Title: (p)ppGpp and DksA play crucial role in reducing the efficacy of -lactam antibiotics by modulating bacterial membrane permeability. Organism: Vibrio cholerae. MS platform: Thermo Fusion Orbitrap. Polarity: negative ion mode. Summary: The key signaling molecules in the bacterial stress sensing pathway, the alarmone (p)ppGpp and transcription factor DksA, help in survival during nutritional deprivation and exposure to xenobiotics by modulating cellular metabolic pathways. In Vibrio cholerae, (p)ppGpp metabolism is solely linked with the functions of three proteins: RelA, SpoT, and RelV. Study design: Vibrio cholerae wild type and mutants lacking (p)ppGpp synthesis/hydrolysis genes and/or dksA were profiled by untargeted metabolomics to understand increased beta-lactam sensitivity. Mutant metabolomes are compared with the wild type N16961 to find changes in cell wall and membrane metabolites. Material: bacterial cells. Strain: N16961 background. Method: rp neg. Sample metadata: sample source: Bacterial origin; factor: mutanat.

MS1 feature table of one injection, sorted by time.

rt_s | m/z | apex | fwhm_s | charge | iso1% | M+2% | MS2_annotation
258 | 283.0686 | 2.8e5 | 5 | - | - | - |
260 | 595.6639 | 2.8e6 | 9 | 2 | 49 | - |
260 | 261.0552 | 3.4e5 | 7 | 1 | 8 | - | C9H13N2O5S-
260 | 606.6548 | 2.6e5 | 9 | 2 | 44 | - |
260 | 622.1195 | 2.3e5 | 9 | 2 | 51 | - |
260 | 617.6461 | 7.2e4 | 9 | 2 | 43 | - |
260 | 283.0372 | 5.9e4 | 7 | - | - | - | C9H12N2NaO5S-
262 | 189.8580 | 5.8e4 | 60 | - | - | - |
263 | 274.0934 | 5.1e5 | 7 | 1 | 13 | - | C11H16NO7-
263 | 260.0777 | 8.7e4 | 5 | - | - | - |
263 | 316.1516 | 6.2e4 | 5 | - | - | - |
263 | 342.0808 | 4.5e4 | 5 | - | - | - |
265 | 735.3059 | 4.7e4 | 7 | - | - | - |
267 | 165.0321 | 7.9e4 | 9 | - | - | - | C5H10O4P-
267 | 115.9205 | 5.0e4 | 37 | - | - | - |
267 | 96.9599 | 4.8e4 | 7 | - | - | - |
269 | 96.9694 | 4.4e4 | 62 | - | - | - |
270 | 119.9468 | 5.3e4 | 32 | - | - | - |
270 | 101.0242 | 4.2e4 | 39 | - | - | - |
270 | 446.0721 | 3.6e4 | 9 | - | - | - |
272 | 477.1728 | 1.4e5 | 7 | - | - | - |
274 | 382.5506 | 4.2e4 | 12 | 2 | 27 | - |
276 | 806.3433 | 4.7e4 | 7 | - | - | - |
276 | 96.9599 | 4.3e4 | 34 | - | - | - |
277 | 119.9468 | 5.9e4 | 16 | - | - | - |
285 | 111.0198 | 4.9e4 | 60 | - | - | - |
286 | 259.1301 | 1.8e5 | 12 | 1 | 12 | - | C11H19N2O5-
286 | 535.0848 | 5.3e4 | 14 | 2 | 41 | - |
290 | 122.0246 | 6.3e4 | 41 | - | - | - |
293 | 115.9205 | 5.1e4 | 19 | - | - | - |
293 | 101.0242 | 4.3e4 | 30 | - | - | - |
295 | 218.1034 | 8.5e5 | 7 | 1 | 9 | - |
297 | 185.0455 | 1.0e6 | 7 | - | - | - | C8H9O5-
297 | 141.0556 | 6.8e5 | 7 | - | - | - |
297 | 97.0657 | 4.7e5 | 5 | - | - | - |
297 | 207.0275 | 3.1e5 | 5 | - | - | - |
297 | 275.0151 | 8.5e4 | 5 | - | - | - |
297 | 160.8419 | 7.1e4 | 39 | - | - | - |
297 | 162.8390 | 7.1e4 | 99 | - | - | - |
297 | 292.0053 | 4.7e4 | 5 | - | - | - |
297 | 197.8079 | 3.7e4 | 7 | - | - | - |
308 | 324.0952 | 2.6e6 | 5 | 1 | 13 | 1 | C12H14N5O6-
308 | 392.0826 | 3.3e5 | 5 | 1 | 15 | - | C13H15N5NaO8-
308 | 387.0908 | 1.8e5 | 7 | 1 | 11 | - |
308 | 360.0718 | 1.2e5 | 5 | - | - | - | C12H15ClN5O6-
308 | 370.1006 | 1.0e5 | 7 | - | - | - | C13H16N5O8-
308 | 460.0701 | 7.1e4 | 7 | - | - | - |
308 | 409.0728 | 6.9e4 | 5 | - | - | - |
308 | 93.0077 | 4.9e4 | 16 | - | - | - |
308 | 325.0923 | 4.8e4 | 5 | - | - | - |
308 | 382.0538 | 4.2e4 | 5 | - | - | - |
308 | 362.0689 | 3.8e4 | 5 | - | - | - |
309 | 717.2952 | 5.1e5 | 7 | 1 | 33 | - | C29H45N6O15-
309 | 739.2774 | 7.5e4 | 5 | - | - | - |
309 | 532.2627 | 5.9e4 | 5 | - | - | - | C22H38N5O10-
311 | 309.0842 | 4.2e5 | 5 | - | - | - | C12H13N4O6-
311 | 149.0276 | 2.0e5 | 7 | - | - | - |
313 | 122.0246 | 5.8e4 | 9 | - | - | - |
316 | 728.2286 | 1.1e5 | 7 | 1 | 34 | 7 | C30H34N9O13-
316 | 117.0555 | 1.0e5 | 7 | - | - | - |
320 | 145.0505 | 7.0e4 | 11 | - | - | - |
320 | 96.9599 | 3.7e4 | 16 | - | - | - |
324 | 92.0068 | 1.2e5 | 573 | - | - | - |
324 | 111.0198 | 5.0e4 | 32 | 1 | 6 | - |
325 | 93.0077 | 5.3e4 | 32 | - | - | - |
331 | 122.0246 | 6.5e4 | 39 | - | - | - |
331 | 181.0506 | 4.6e4 | 5 | - | - | - |
331 | 101.0242 | 4.0e4 | 43 | - | - | - |
331 | 82.9717 | 3.9e4 | 78 | - | - | - |
332 | 726.2130 | 4.8e4 | 9 | 1 | 29 | - |
334 | 547.0638 | 1.4e5 | 9 | 2 | 45 | - |
336 | 227.0198 | 7.3e4 | 5 | - | - | - |
338 | 128.0174 | 5.0e4 | 5 | - | - | - |
340 | 229.0289 | 9.5e4 | 9 | 1 | 9 | - |
349 | 129.0556 | 6.5e4 | 11 | - | - | - |
357 | 137.0243 | 5.2e4 | 9 | - | - | - |
357 | 130.9440 | 3.6e4 | 7 | - | - | - |
359 | 102.9566 | 6.8e4 | 110 | - | - | - |
363 | 183.0662 | 8.5e4 | 18 | 1 | 10 | - | C9H11O4-
363 | 122.0246 | 5.8e4 | 11 | - | - | - |
364 | 115.9205 | 5.8e4 | 73 | - | - | - |
368 | 344.1829 | 2.8e5 | 7 | 1 | 18 | - | C15H26N3O6-
370 | 129.0556 | 8.2e4 | 9 | 1 | 7 | - |
370 | 130.9440 | 3.5e4 | 18 | - | - | - |
373 | 122.0246 | 5.8e4 | 11 | - | - | - |
375 | 165.0192 | 3.7e4 | 11 | 1 | 13 | - |
379 | 87.0086 | 7.1e4 | 168 | - | - | - |
380 | 93.0077 | 5.5e4 | 73 | - | - | - |
389 | 221.9469 | 7.1e4 | 277 | - | - | - |
391 | 121.0293 | 5.1e4 | 11 | - | - | - |
393 | 122.0246 | 5.9e4 | 55 | - | - | - |
396 | 455.0976 | 3.8e5 | 7 | - | - | - | flavin mononucleotide, C17H21N4O9P [M-H]-
396 | 130.9440 | 3.6e4 | 30 | - | - | - |
414 | 101.0242 | 3.9e4 | 126 | - | - | - |
428 | 421.1367 | 7.9e4 | 7 | - | - | - | C18H21N4O8-
434 | 358.1986 | 3.0e5 | 9 | 1 | 17 | - | C16H28N3O6-
434 | 380.1806 | 3.6e4 | 9 | - | - | - |
435 | 444.2467 | 4.1e4 | 5 | - | - | - |
435 | 131.0712 | 3.8e4 | 12 | - | - | - |
441 | 174.9560 | 3.1e5 | 371 | - | - | - |
442 | 146.9658 | 1.5e6 | 333 | - | - | - |
442 | 130.9440 | 4.7e4 | 28 | - | - | - |
457 | 323.0345 | 3.9e4 | 7 | - | - | - |
467 | 173.0819 | 1.6e5 | 7 | 1 | 8 | - |
471 | 180.9893 | 6.4e4 | 35 | - | - | - |
473 | 244.9855 | 1.0e5 | 32 | - | - | - |
474 | 171.0662 | 1.2e5 | 9 | - | - | - | C8H11O4-
481 | 191.9462 | 6.0e4 | 300 | - | - | - |
485 | 276.9918 | 1.5e5 | 48 | - | - | - | C6H4F6NaO4-
487 | 485.2044 | 7.5e4 | 7 | 1 | 28 | - | C24H29N4O7-
488 | 343.1400 | 1.0e5 | 9 | - | - | - | C16H23O8-
488 | 261.1345 | 4.2e4 | 11 | - | - | - |
490 | 137.0243 | 2.2e5 | 7 | - | - | - | C7H5O3-
490 | 222.0021 | 7.6e4 | 7 | - | - | - |
492 | 291.0075 | 1.1e5 | 62 | - | - | - |
494 | 212.9956 | 5.3e4 | 28 | - | - | - |
494 | 192.9894 | 4.7e4 | 50 | - | - | - |
494 | 231.0062 | 4.5e4 | 20 | - | - | - |
494 | 218.9862 | 4.2e4 | 20 | - | - | - |
496 | 119.9468 | 1.1e5 | 254 | - | - | - |
497 | 121.9439 | 3.7e4 | 107 | - | - | - |
501 | 262.9762 | 5.8e4 | 11 | - | - | - |
503 | 187.0975 | 6.3e5 | 7 | 1 | 10 | - | Azelaic acid, C9H16O4 [M-H]-
503 | 247.0012 | 1.3e5 | 21 | - | - | - |
503 | 228.9906 | 1.1e5 | 18 | - | - | - |
503 | 209.0795 | 8.0e4 | 7 | - | - | - | C9H14NaO4-
503 | 241.0106 | 5.7e4 | 44 | - | - | - |
503 | 224.9957 | 3.6e4 | 50 | - | - | - |
504 | 245.0018 | 7.8e4 | 25 | - | - | - |
504 | 145.0869 | 4.3e4 | 7 | - | - | - |
504 | 209.0043 | 3.9e4 | 39 | - | - | - |
504 | 206.9887 | 3.7e4 | 18 | - | - | - |
506 | 171.1026 | 3.8e4 | 7 | - | - | - |
506 | 305.0231 | 3.5e4 | 75 | - | - | - |
513 | 323.0137 | 8.6e4 | 62 | - | - | - |
513 | 337.0294 | 4.1e4 | 57 | - | - | - |
515 | 279.0073 | 7.2e4 | 20 | - | - | - |
517 | 308.9980 | 2.0e5 | 36 | 1 | 7 | - | C7H5F7NaO4-
517 | 355.0199 | 8.7e4 | 55 | - | - | - |
519 | 242.9437 | 9.8e4 | 263 | - | - | - |
520 | 129.9756 | 2.6e5 | 286 | - | - | - |
520 | 294.9823 | 2.1e5 | 11 | 1 | 7 | - |
520 | 230.9862 | 7.2e4 | 16 | - | - | - |
520 | 273.0169 | 4.7e4 | 83 | - | - | - |
520 | 232.9855 | 4.5e4 | 11 | - | - | - |
520 | 223.0000 | 3.9e4 | 48 | - | - | - |
522 | 262.9923 | 8.7e4 | 20 | - | - | - |
522 | 336.9931 | 4.3e4 | 46 | - | - | - |
524 | 264.9918 | 4.7e5 | 11 | 1 | 5 | 4 |
524 | 351.0088 | 3.7e4 | 52 | - | - | - |
526 | 341.0042 | 1.6e5 | 43 | 1 | 9 | - |
526 | 296.9979 | 1.5e5 | 11 | - | - | - |
526 | 201.1132 | 1.1e5 | 7 | - | - | - | C10H17O4-
526 | 238.9949 | 5.4e4 | 20 | - | - | - |
526 | 368.9993 | 4.7e4 | 50 | - | - | - |
528 | 310.9974 | 7.3e4 | 14 | - | - | - |
528 | 248.9967 | 5.5e4 | 14 | - | - | - |
528 | 240.9906 | 4.3e4 | 55 | - | - | - |
528 | 327.9874 | 3.8e4 | 11 | - | - | - |
529 | 373.0105 | 1.4e5 | 50 | 1 | 10 | - |
529 | 401.0055 | 4.1e4 | 50 | - | - | - |
531 | 358.9949 | 1.6e5 | 36 | - | - | - |
531 | 246.9812 | 1.3e5 | 12 | - | - | - |
531 | 387.0262 | 6.1e4 | 48 | - | - | - |
531 | 312.9730 | 4.1e4 | 9 | - | - | - |
531 | 354.9837 | 3.9e4 | 41 | - | - | - |
535 | 326.9886 | 1.6e5 | 37 | 1 | 6 | - |
535 | 378.9186 | 5.9e4 | 142 | - | - | - |
535 | 310.9312 | 5.8e4 | 208 | - | - | - |
535 | 268.9858 | 4.1e4 | 25 | - | - | - |
536 | 748.1741 | 2.0e5 | 5 | 1 | 51 | - |
536 | 452.9230 | 5.4e4 | 126 | - | - | - |
536 | 278.9873 | 4.9e4 | 18 | - | - | - |
536 | 281.0027 | 4.3e4 | 18 | - | - | - |
536 | 401.9257 | 4.1e4 | 114 | - | - | - |
536 | 419.0325 | 3.7e4 | 45 | - | - | - |
538 | 333.9383 | 6.2e4 | 172 | - | - | - |
538 | 245.0018 | 5.5e4 | 12 | - | - | - |
538 | 166.0509 | 3.8e4 | 7 | - | - | - |
540 | 391.0011 | 1.6e5 | 41 | 1 | 9 | - |
540 | 405.0168 | 1.0e5 | 46 | - | - | - |
540 | 253.1083 | 6.8e4 | 7 | - | - | - |
540 | 386.9899 | 4.4e4 | 46 | - | - | - |
540 | 329.0038 | 4.1e4 | 34 | - | - | - |
540 | 446.9061 | 3.5e4 | 137 | - | - | - |
542 | 344.9792 | 8.8e4 | 14 | - | - | - |
542 | 306.9984 | 5.4e4 | 37 | - | - | - |
542 | 361.0102 | 4.7e4 | 34 | - | - | - |
542 | 197.9632 | 4.1e4 | 151 | - | - | - |
542 | 433.0117 | 4.1e4 | 46 | - | - | - |
542 | 451.0023 | 3.7e4 | 53 | - | - | - |
542 | 362.9410 | 3.5e4 | 109 | - | - | - |
544 | 251.0926 | 2.0e5 | 7 | - | - | - | C13H15O5-
544 | 256.9856 | 1.5e5 | 7 | - | - | - |
544 | 259.0012 | 9.3e4 | 11 | - | - | - |
544 | 280.9828 | 5.9e4 | 11 | - | - | - |
544 | 320.9980 | 5.4e4 | 50 | - | - | - |
544 | 300.9919 | 4.3e4 | 46 | - | - | - |
544 | 356.9996 | 4.2e4 | 39 | - | - | - |
544 | 284.9968 | 3.9e4 | 55 | - | - | - |
545 | 455.0136 | 9.0e4 | 41 | - | - | - |
545 | 215.1289 | 6.2e4 | 7 | - | - | - |
545 | 265.9508 | 5.1e4 | 225 | - | - | - |
545 | 353.0042 | 4.6e4 | 62 | - | - | - |
545 | 418.9962 | 4.3e4 | 45 | - | - | - |
547 | 316.9480 | 1.4e5 | 155 | - | - | - |
547 | 423.0074 | 1.2e5 | 37 | - | - | - |
547 | 376.9855 | 1.0e5 | 30 | - | - | - |
547 | 238.9318 | 6.6e4 | 144 | - | - | - |
547 | 437.0230 | 6.5e4 | 41 | - | - | - |
547 | 469.0292 | 6.3e4 | 48 | - | - | - |
547 | 346.9944 | 5.0e4 | 23 | - | - | - |
547 | 465.0178 | 3.8e4 | 57 | - | - | - |
549 | 102.9566 | 1.2e5 | 247 | - | - | - |
549 | 282.9823 | 1.2e5 | 11 | - | - | - |
549 | 328.9881 | 6.4e4 | 9 | - | - | - |
549 | 338.9886 | 6.2e4 | 36 | - | - | - |
549 | 403.0011 | 4.6e4 | 53 | - | - | - |
549 | 374.9899 | 4.5e4 | 32 | - | - | - |
549 | 302.9873 | 4.1e4 | 53 | - | - | - |
549 | 374.9067 | 3.5e4 | 121 | - | - | - |
551 | 314.9886 | 2.5e5 | 9 | - | - | - |
551 | 408.9917 | 9.9e4 | 39 | - | - | - |
551 | 306.9193 | 5.5e4 | 137 | - | - | - |
551 | 294.9823 | 4.0e4 | 11 | - | - | - |
551 | 332.9980 | 4.0e4 | 68 | - | - | - |
551 | 451.0386 | 3.7e4 | 48 | - | - | - |
552 | 274.9762 | 1.3e5 | 9 | - | - | - |
552 | 370.9949 | 5.5e4 | 57 | - | - | - |
552 | 360.9944 | 5.4e4 | 7 | - | - | - |
554 | 193.0870 | 6.6e5 | 7 | - | - | - | C11H13O3-
554 | 440.9979 | 1.1e5 | 41 | - | - | - |
554 | 379.0007 | 5.9e4 | 34 | - | - | - |
554 | 463.1612 | 3.5e4 | 20 | - | - | - |
556 | 253.1447 | 4.5e5 | 7 | - | - | - |
556 | 207.1027 | 2.2e5 | 7 | - | - | - |
556 | 251.0926 | 2.1e5 | 7 | - | - | - |
556 | 487.0198 | 9.0e4 | 43 | 1 | 13 | - |
556 | 473.0041 | 9.0e4 | 41 | - | - | - |
556 | 519.0261 | 6.0e4 | 43 | - | - | - |
556 | 483.0085 | 4.5e4 | 50 | - | - | - |
556 | 350.9886 | 4.4e4 | 59 | - | - | - |
556 | 298.9934 | 4.3e4 | 14 | - | - | - |
556 | 385.0105 | 4.3e4 | 57 | - | - | - |
556 | 501.0354 | 4.2e4 | 45 | - | - | - |
556 | 533.0051 | 3.8e4 | 59 | - | - | - |
558 | 384.9355 | 8.0e4 | 139 | - | - | - |
558 | 322.9936 | 7.4e4 | 41 | - | - | - |
558 | 305.0030 | 6.2e4 | 39 | - | - | - |
558 | 325.0091 | 5.6e4 | 29 | - | - | - |
558 | 104.9537 | 3.9e4 | 250 | - | - | - |
558 | 515.0145 | 3.8e4 | 55 | - | - | - |
558 | 406.9957 | 3.7e4 | 55 | - | - | - |
558 | 411.0068 | 3.5e4 | 43 | - | - | - |
560 | 435.0073 | 5.0e4 | 46 | - | - | - |
560 | 324.9890 | 4.7e4 | 30 | - | - | - |
560 | 318.9824 | 4.2e4 | 30 | - | - | - |
560 | 499.0198 | 3.8e4 | 54 | - | - | - |
560 | 356.9793 | 3.7e4 | 39 | - | - | - |
560 | 382.9948 | 3.6e4 | 57 | - | - | - |
561 | 248.9606 | 2.1e5 | 165 | - | - | - |
561 | 505.0105 | 1.0e5 | 43 | 1 | 15 | - |
561 | 458.9886 | 6.0e4 | 41 | - | - | - |
561 | 342.9997 | 5.8e4 | 27 | - | - | - |
561 | 226.9661 | 5.2e4 | 201 | - | - | - |
561 | 394.9762 | 5.0e4 | 12 | - | - | - |
561 | 467.0135 | 4.9e4 | 52 | - | - | - |
561 | 334.9935 | 3.8e4 | 48 | - | - | - |
561 | 417.0168 | 3.6e4 | 55 | - | - | - |
561 | 400.9854 | 3.5e4 | 41 | - | - | - |
563 | 537.0167 | 7.4e4 | 43 | - | - | - |
563 | 354.9998 | 7.4e4 | 32 | - | - | - |
563 | 490.9948 | 7.4e4 | 45 | - | - | - |
563 | 396.9913 | 4.8e4 | 32 | - | - | - |
563 | 337.0092 | 4.5e4 | 45 | - | - | - |
563 | 500.9991 | 4.3e4 | 52 | - | - | - |
563 | 426.9824 | 4.2e4 | 39 | - | - | - |
563 | 428.9974 | 3.5e4 | 45 | - | - | - |
567 | 420.2506 | 1.0e7 | 7 | 1 | 25 | - | C22H34N3O5-
567 | 374.2451 | 1.8e6 | 7 | - | - | - | C21H32N3O3-
567 | 437.2406 | 6.2e5 | 9 | - | - | - |
569 | 506.1966 | 6.9e4 | 7 | - | - | - |
570 | 523.0011 | 7.0e4 | 46 | - | - | - |
572 | 293.1760 | 1.8e6 | 7 | 1 | 18 | - |
572 | 361.1634 | 2.0e5 | 5 | - | - | - |
572 | 555.0073 | 6.9e4 | 45 | - | - | - |
572 | 569.0229 | 6.0e4 | 39 | - | - | - |
572 | 392.9968 | 4.6e4 | 27 | - | - | - |
572 | 432.9917 | 3.9e4 | 50 | - | - | - |
572 | 464.9979 | 3.9e4 | 50 | - | - | - |
572 | 508.9856 | 3.5e4 | 46 | - | - | - |
574 | 360.9904 | 6.2e4 | 16 | - | - | - |
574 | 535.0013 | 4.1e4 | 46 | - | - | - |
574 | 388.9856 | 3.9e4 | 52 | - | - | - |
574 | 565.0115 | 3.8e4 | 52 | - | - | - |
574 | 420.9918 | 3.7e4 | 57 | - | - | - |
576 | 394.2964 | 1.0e6 | 7 | - | - | - |
576 | 447.1345 | 5.3e5 | 5 | - | - | - |
576 | 180.9731 | 1.2e5 | 314 | - | - | - |
576 | 485.0043 | 5.8e4 | 48 | - | - | - |
576 | 551.0323 | 5.2e4 | 41 | - | - | - |
576 | 583.0387 | 5.1e4 | 45 | - | - | - |
576 | 452.9980 | 4.6e4 | 52 | - | - | - |
576 | 517.0105 | 4.6e4 | 43 | - | - | - |
576 | 416.9966 | 3.8e4 | 36 | - | - | - |
576 | 419.0123 | 3.7e4 | 32 | - | - | - |
576 | 352.9840 | 3.7e4 | 37 | - | - | - |
576 | 470.9887 | 3.6e4 | 46 | - | - | - |
577 | 587.0136 | 6.8e4 | 39 | - | - | - |
577 | 437.0030 | 4.6e4 | 34 | - | - | - |
577 | 633.0356 | 4.5e4 | 36 | - | - | - |
579 | 146.9658 | 3.3e5 | 41 | - | - | - |
579 | 285.1263 | 2.4e5 | 5 | - | - | - | C14H22O4P-
579 | 637.0105 | 6.9e4 | 34 | - | - | - |
579 | 601.0293 | 6.4e4 | 39 | - | - | - |
579 | 340.9841 | 6.2e4 | 34 | - | - | - |
579 | 540.9919 | 5.2e4 | 43 | - | - | - |
579 | 549.0168 | 4.5e4 | 43 | - | - | - |
579 | 615.0085 | 3.7e4 | 48 | - | - | - |
579 | 529.0107 | 3.7e4 | 46 | - | - | - |
579 | 597.0177 | 3.6e4 | 50 | - | - | - |
579 | 583.0021 | 3.5e4 | 45 | - | - | - |
581 | 194.0822 | 1.2e6 | 5 | - | - | - | C10H12NO3-
581 | 372.9905 | 6.9e4 | 23 | - | - | - |
581 | 619.0198 | 6.8e4 | 36 | - | - | - |
581 | 605.0043 | 6.0e4 | 36 | - | - | - |
581 | 572.9980 | 5.9e4 | 36 | - | - | - |
581 | 651.0262 | 5.3e4 | 32 | - | - | - |
581 | 669.0169 | 4.8e4 | 36 | - | - | - |
581 | 581.0230 | 4.3e4 | 46 | - | - | - |
581 | 454.9937 | 3.7e4 | 32 | - | - | - |
581 | 683.0325 | 3.7e4 | 36 | - | - | - |
581 | 482.9886 | 3.5e4 | 45 | - | - | - |
583 | 631.0200 | 3.7e4 | 36 | - | - | - |
585 | 291.1604 | 1.8e5 | 5 | - | - | - | C17H23O4-
585 | 567.0072 | 5.0e4 | 37 | - | - | - |
585 | 502.9950 | 4.4e4 | 43 | - | - | - |
585 | 584.9979 | 3.7e4 | 41 | - | - | - |
585 | 157.0117 | 3.6e4 | 114 | - | - | - |
585 | 590.9888 | 3.5e4 | 34 | - | - | - |
586 | 390.9811 | 4.7e4 | 21 | - | - | - |
588 | 599.0136 | 4.5e4 | 39 | - | - | - |
588 | 622.9949 | 3.6e4 | 34 | - | - | - |
590 | 655.0012 | 4.0e4 | 36 | - | - | - |
590 | 547.0014 | 3.8e4 | 43 | - | - | - |
590 | 487.0002 | 3.5e4 | 36 | - | - | - |
592 | 249.1531 | 4.1e4 | 11 | - | - | - |
594 | 422.3278 | 6.1e5 | 5 | 1 | 26 | - |
595 | 266.1036 | 2.3e5 | 5 | - | - | - | C13H16NO5-
597 | 617.0043 | 3.9e4 | 37 | - | - | - |
599 | 215.1653 | 2.2e5 | 5 | - | - | - |
599 | 468.2370 | 1.1e5 | 7 | - | - | - |
601 | 275.1655 | 1.8e5 | 7 | - | - | - |
601 | 716.5223 | 1.6e5 | 16 | - | - | - |
602 | 233.1548 | 4.4e5 | 7 | - | - | - |
604 | 787.4748 | 8.2e4 | 37 | 1 | 44 | - |
604 | 295.1375 | 8.0e4 | 16 | 1 | 17 | - |
606 | 283.1375 | 1.6e5 | 9 | 1 | 16 | - |
606 | 850.4833 | 5.8e4 | 29 | 1 | 52 | - |
606 | 645.4507 | 3.8e4 | 52 | 1 | 34 | - |
606 | 82.9717 | 3.8e4 | 391 | - | - | - |
608 | 293.1796 | 1.2e5 | 9 | - | - | - | C14H29O4S-
608 | 313.2386 | 9.0e4 | 9 | - | - | - |
611 | 714.5083 | 2.2e6 | 37 | 1 | 43 | - |
611 | 241.1810 | 4.7e5 | 5 | 1 | 16 | - | C14H25O3-
611 | 782.4957 | 2.0e5 | 25 | 1 | 43 | - | C40H74NNaO10P-
611 | 301.1576 | 4.8e4 | 7 | - | - | - |
611 | 483.2730 | 4.4e4 | 48 | 1 | 26 | - |
618 | 265.1481 | 2.5e7 | 9 | 1 | 13 | 5 |
618 | 333.1354 | 5.3e5 | 9 | 1 | 13 | - |
618 | 350.1256 | 1.4e5 | 9 | 1 | 10 | - |
618 | 401.1228 | 8.2e4 | 9 | - | - | - |
618 | 323.1067 | 3.8e4 | 9 | - | - | - |
622 | 704.4877 | 6.1e4 | 25 | 1 | 34 | 10 |
624 | 424.2471 | 3.3e5 | 7 | - | - | - |
624 | 250.1450 | 2.2e5 | 5 | - | - | - |
624 | 309.1531 | 1.7e5 | 18 | 1 | 18 | - |
626 | 297.1531 | 1.4e7 | 11 | 1 | 18 | 4 | C16H25O3S-
626 | 365.1404 | 3.8e5 | 11 | 1 | 18 | 4 | C17H26NaO5S-
626 | 433.1279 | 6.8e4 | 11 | 1 | 21 | - |
626 | 382.1306 | 4.4e4 | 11 | - | - | - |
627 | 276.1606 | 3.9e5 | 7 | 1 | 14 | - |
629 | 243.1967 | 1.6e5 | 5 | - | - | - |
631 | 267.1968 | 1.0e5 | 7 | - | - | - |
633 | 450.2628 | 2.7e6 | 7 | 1 | 23 | 3 |
633 | 518.2502 | 1.8e5 | 7 | - | - | - |
633 | 297.2437 | 7.3e4 | 7 | - | - | - |
633 | 678.4718 | 5.0e4 | 12 | 1 | 39 | - |
633 | 455.2417 | 4.9e4 | 7 | - | - | - |
634 | 688.4925 | 1.3e6 | 35 | 1 | 39 | 8 |
634 | 717.4714 | 8.0e5 | 35 | 1 | 39 | - | PG 32:2, C38H71O10P [M-H]-
634 | 745.5027 | 5.6e5 | 41 | 1 | 42 | - | PG 34:2, C40H75O10P [M-H]-
634 | 716.5245 | 3.5e5 | 36 | 1 | 44 | 10 | PE 34:1, C39H76NO8P [M-H]-
634 | 691.4558 | 1.8e5 | 37 | 1 | 41 | - | PG 30:1, C36H69O10P [M-H]-
634 | 747.5198 | 1.4e5 | 62 | 1 | 51 | 14 | PG 34:1, C40H77O10P [M-H]-
634 | 756.4803 | 9.3e4 | 28 | 1 | 46 | 12 |
634 | 473.2828 | 5.7e4 | 12 | 1 | 28 | - |
634 | 773.5342 | 4.8e4 | 52 | - | - | - |
636 | 309.1745 | 3.4e6 | 7 | 1 | 14 | - |
636 | 377.1616 | 7.9e4 | 7 | - | - | - |
